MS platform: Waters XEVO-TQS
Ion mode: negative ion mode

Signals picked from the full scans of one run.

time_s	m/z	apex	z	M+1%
177	296.265	2.0e6	-	-
177	311.312	1.5e6	-	-
177	314.194	1.4e6	-	-
179	136.435	4.5e6	-	-
179	134.514	4.1e6	-	-
179	325.655	2.5e6	-	-
179	219.042	2.4e6	-	-
179	311.184	2.4e6	-	-
179	297.162	2.0e6	-	-
179	219.106	1.8e6	-	-
179	168.710	1.7e6	-	-
179	231.209	1.6e6	-	-
179	168.838	1.6e6	-	-
179	168.902	1.6e6	-	-
179	297.098	1.5e6	-	-
179	255.157	1.5e6	-	-
179	338.973	1.4e6	-	-
181	61.699	1.0e7	-	-
181	94.681	7.2e6	-	-
181	223.525	3.0e6	-	-
181	325.271	2.9e6	-	-
181	154.942	2.8e6	-	-
181	223.589	2.5e6	-	-
181	159.361	2.4e6	-	-
181	296.585	2.1e6	-	-
181	187.665	2.0e6	-	-
181	224.037	1.9e6	-	-
181	313.809	1.9e6	-	-
181	332.954	1.8e6	-	-
181	161.602	1.8e6	-	-
181	219.234	1.6e6	-	-
181	312.721	1.6e6	-	-
181	283.075	1.5e6	-	-
184	60.610	9.7e6	-	-
184	61.186	9.1e6	-	-
184	61.571	8.5e6	-	-
184	61.635	8.2e6	-	-
184	61.315	6.1e6	-	-
184	324.951	4.8e6	-	-
184	325.463	3.1e6	-	-
184	116.903	2.6e6	-	-
184	204.250	2.4e6	-	-
184	154.878	2.2e6	-	-
184	339.037	1.9e6	-	-
184	169.287	1.8e6	-	-
184	116.711	1.8e6	-	-
184	135.282	1.7e6	-	-
184	94.425	1.3e6	-	-
184	292.936	1.3e6	-	-
186	297.226	3.2e6	-	-
186	208.092	3.0e6	-	-
186	137.011	2.9e6	-	-
186	328.856	2.5e6	-	-
186	154.814	2.4e6	-	-
186	212.639	2.3e6	-	-
186	282.883	2.1e6	-	-
186	218.786	2.1e6	-	-
186	207.964	2.1e6	-	-
186	114.854	2.0e6	-	-
186	206.299	1.9e6	-	-
186	169.030	1.9e6	-	-
186	162.178	1.8e6	-	-
186	208.220	1.8e6	-	-
186	314.002	1.4e6	-	-
188	117.031	1.8e6	-	-
188	328.984	1.7e6	-	-
188	325.719	1.2e6	-	-
188	223.461	1.2e6	-	-
190	236.844	2.4e6	-	-
192	313.617	2.5e6	-	-
192	236.716	1.9e6	-	-
192	206.812	1.3e6	-	-
192	215.008	1.3e6	-	-
192	310.736	1.3e6	-	-
194	294.536	1.7e6	-	-
194	285.252	1.4e6	-	-
194	314.834	1.2e6	-	-
194	189.906	1.2e6	-	-
196	234.346	3.2e6	-	-
196	294.600	2.2e6	-	-
196	169.158	1.8e6	-	-
196	161.922	1.5e6	-	-
196	208.156	1.2e6	-	-
198	134.386	1.9e6	-	-
198	207.260	1.7e6	-	-
198	96.730	1.6e6	-	-
198	208.028	1.6e6	-	-
198	117.095	1.1e6	-	-
200	296.585	1.4e6	-	-
200	205.275	1.3e6	-	-
200	329.113	1.3e6	-	-
202	296.713	2.6e6	-	-
202	296.649	2.4e6	-	-
202	159.873	1.9e6	-	-
202	161.986	1.3e6	-	-
204	283.267	2.5e6	-	-
204	132.401	2.1e6	-	-
204	132.337	1.7e6	-	-
206	146.873	2.7e6	-	-
206	223.973	1.9e6	-	-
206	136.883	1.7e6	-	-
206	294.664	1.7e6	-	-
206	195.029	1.3e6	-	-
208	297.226	2.5e6	-	-
208	146.617	2.2e6	-	-
208	283.331	2.0e6	-	-
208	219.234	1.8e6	-	-
210	172.552	4.0e6	-	-
210	311.248	2.0e6	-	-
210	297.418	2.0e6	-	-
210	146.553	1.9e6	-	-
210	146.489	1.2e6	-	-
212	94.489	3.4e6	-	-
212	313.745	2.3e6	-	-
212	293.064	1.6e6	-	-
212	218.978	1.6e6	-	-
212	187.729	1.3e6	-	-
214	407.098	2.7e6	-	-
214	207.900	2.1e6	-	-
214	255.157	1.5e6	-	-
216	530.153	2.9e6	-	-
216	407.162	2.4e6	-	-
216	408.187	1.2e6	-	-
218	255.221	1.6e6	-	-
218	207.324	1.4e6	-	-
220	294.857	1.5e6	-	-
222	206.235	2.6e6	-	-
222	155.198	2.5e6	-	-
222	313.938	2.0e6	-	-
222	297.290	1.6e6	-	-
222	283.139	1.6e6	-	-
222	514.851	1.4e6	-	-
224	407.290	2.9e6	-	-
224	407.226	2.7e6	-	-
224	407.034	2.7e6	-	-
224	296.521	1.9e6	-	-
224	283.075	1.8e6	-	-
226	407.418	3.1e6	-	-
226	406.842	3.1e6	-	-
226	208.092	2.0e6	-	-
226	233.194	1.8e6	-	-
226	207.772	1.2e6	-	-
228	135.410	6.5e6	-	-
228	172.809	5.0e6	-	-
228	172.616	4.8e6	-	-
228	172.488	4.6e6	-	-
228	62.339	3.8e6	-	-
228	135.346	3.6e6	-	-
228	173.321	2.8e6	-	-
228	147.258	2.8e6	-	-
228	146.553	1.8e6	-	-
228	136.947	1.8e6	-	-
228	334.875	1.6e6	-	-
228	137.011	1.6e6	-	-
228	160.065	1.4e6	-	-
228	134.322	1.3e6	-	-
230	61.891	9.8e6	-	-
230	61.699	9.8e6	-	-
230	61.763	9.7e6	-	-
230	61.955	9.5e6	-	-
230	61.827	9.4e6	-	-
230	62.019	9.3e6	-	-
230	136.307	9.3e6	-	-
230	60.994	9.0e6	-	-
230	61.635	8.6e6	-	-
230	60.802	8.0e6	-	-
230	62.211	7.8e6	-	-
230	61.058	7.3e6	-	-
230	61.507	6.9e6	-	-
230	60.674	6.2e6	-	-
230	60.866	6.0e6	-	-
230	60.930	5.9e6	-	-
230	61.315	5.9e6	-	-
230	61.186	5.8e6	-	-
230	61.122	5.7e6	-	-
230	94.745	5.5e6	-	-
230	172.873	5.4e6	-	-
230	172.937	5.3e6	-	-
230	173.129	5.2e6	-	-
230	60.546	4.5e6	-	-
230	136.435	4.3e6	-	-
230	60.482	4.2e6	-	-
230	61.443	3.6e6	-	-
230	132.721	3.5e6	-	-
230	147.130	2.9e6	-	-
230	136.499	2.4e6	-	-
230	116.647	2.3e6	-	-
230	137.139	2.2e6	-	-
230	218.850	2.2e6	-	-
230	338.973	2.1e6	-	-
230	311.504	1.9e6	-	-
230	297.546	1.9e6	-	-
230	313.617	1.6e6	-	-
230	160.257	1.6e6	-	-
230	136.691	1.4e6	-	-
230	212.959	1.4e6	-	-
230	236.139	9.5e5	-	-
232	61.571	6.2e6	-	-
232	62.275	6.2e6	-	-
232	61.251	6.0e6	-	-
